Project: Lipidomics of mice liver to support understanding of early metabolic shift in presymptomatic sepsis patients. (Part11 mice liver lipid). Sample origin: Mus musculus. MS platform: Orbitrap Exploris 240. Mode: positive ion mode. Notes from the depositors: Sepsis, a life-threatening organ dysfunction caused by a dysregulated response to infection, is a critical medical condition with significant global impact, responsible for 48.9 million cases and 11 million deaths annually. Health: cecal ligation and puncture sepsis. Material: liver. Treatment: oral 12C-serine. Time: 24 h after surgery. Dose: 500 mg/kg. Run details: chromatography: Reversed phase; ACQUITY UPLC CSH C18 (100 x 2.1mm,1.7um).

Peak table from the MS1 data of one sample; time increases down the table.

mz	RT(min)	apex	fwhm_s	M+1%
214.918	3.28	2.4e5	32	-
738.470	3.30	1.3e5	3	-
430.389	3.31	5.5e5	4	29
388.342	3.31	2.3e5	3	-
444.405	3.32	1.2e6	4	30
259.190	3.32	1.1e6	3	17
409.272	3.32	6.3e5	3	27
241.180	3.32	2.5e5	3	-
295.263	3.32	1.5e5	4	-
263.237	3.32	1.3e5	4	-
452.446	3.38	3.5e5	4	31
707.593	3.40	1.3e5	3	50
340.285	3.41	1.9e5	4	43
371.101	3.42	1.4e6	4	31
478.178	3.42	1.2e6	4	43
297.083	3.42	3.0e5	5	-
355.070	3.42	1.8e5	5	30
656.226	3.43	3.5e5	3	54
593.158	3.43	2.6e5	3	55
431.068	3.43	2.3e5	3	29
633.149	3.43	1.4e5	3	55
538.145	3.44	4.6e5	3	53
521.118	3.44	2.0e5	3	-
630.172	3.45	1.3e5	3	-
490.426	3.46	1.7e5	6	39
512.468	3.51	2.2e5	4	35
546.407	3.54	7.8e5	4	35
473.318	3.54	5.3e5	4	30
368.425	3.54	5.0e5	5	27
518.375	3.54	2.1e5	4	33
566.176	3.55	7.0e5	4	45
584.451	3.55	2.8e5	3	44
555.362	3.55	2.6e5	7	39
299.062	3.56	3.0e5	5	19
228.105	3.56	1.4e5	45	-
580.192	3.56	1.4e5	4	57
720.874	3.57	1.6e5	17	-
288.922	3.60	2.9e5	33	-
355.070	3.60	2.0e5	4	31
478.178	3.61	2.6e5	4	38
362.298	3.62	9.5e5	4	47
489.313	3.64	2.4e5	3	33
534.371	3.64	1.5e5	3	-
562.402	3.65	4.4e5	3	42
838.558	3.66	3.3e5	5	50
403.240	3.66	1.5e5	3	-
518.376	3.67	1.4e6	4	39
481.284	3.67	9.4e5	4	30
497.258	3.67	5.4e5	3	32
560.423	3.67	3.9e5	3	30
546.407	3.67	2.9e5	4	34
502.344	3.68	5.6e5	3	-
790.559	3.71	1.0e6	9	45
884.543	3.72	1.1e6	4	63
774.564	3.72	5.9e5	6	-
315.093	3.73	1.4e6	4	-
355.070	3.73	1.4e6	3	-
703.150	3.73	1.2e6	3	-
716.230	3.73	1.1e6	4	52
297.082	3.73	7.4e5	4	-
373.099	3.73	4.0e5	5	-
227.447	3.73	3.8e5	4	-
222.112	3.73	3.6e5	5	-
438.379	3.73	3.4e5	44	-
242.121	3.73	3.1e5	7	-
512.416	3.73	2.7e5	7	-
729.225	3.74	1.4e6	5	-
595.156	3.74	1.2e6	4	-
388.394	3.74	1.1e6	70	-
372.102	3.74	1.0e6	4	-
429.089	3.74	9.4e5	4	37
463.131	3.74	6.6e5	4	-
743.240	3.74	6.6e5	4	-
359.029	3.74	6.3e5	3	-
225.043	3.74	5.8e5	3	-
633.151	3.74	5.3e5	4	-
227.452	3.74	4.3e5	5	-
519.139	3.74	3.7e5	5	-
656.226	3.75	1.1e6	3	42
299.062	3.75	6.9e5	4	-
628.195	3.76	1.2e6	6	55
649.123	3.76	4.7e5	3	-
740.221	3.78	2.5e5	3	-
544.391	3.78	2.2e5	5	-
816.573	3.78	1.8e5	6	31
614.483	3.78	1.5e5	7	-
572.422	3.83	7.5e5	6	36
499.334	3.83	4.9e5	5	-
354.409	3.83	3.2e5	5	30
419.349	3.84	1.3e5	5	24
814.558	3.85	2.3e5	5	49
774.564	3.88	3.0e5	5	46
340.394	3.89	7.4e5	5	27
675.676	3.90	1.8e5	3	54
360.324	3.91	2.2e5	5	35
860.544	3.91	1.7e5	4	50
688.161	3.94	6.8e5	5	59
371.240	4.00	2.1e5	8	26
586.439	4.02	5.9e5	4	38
513.349	4.02	4.5e5	4	34
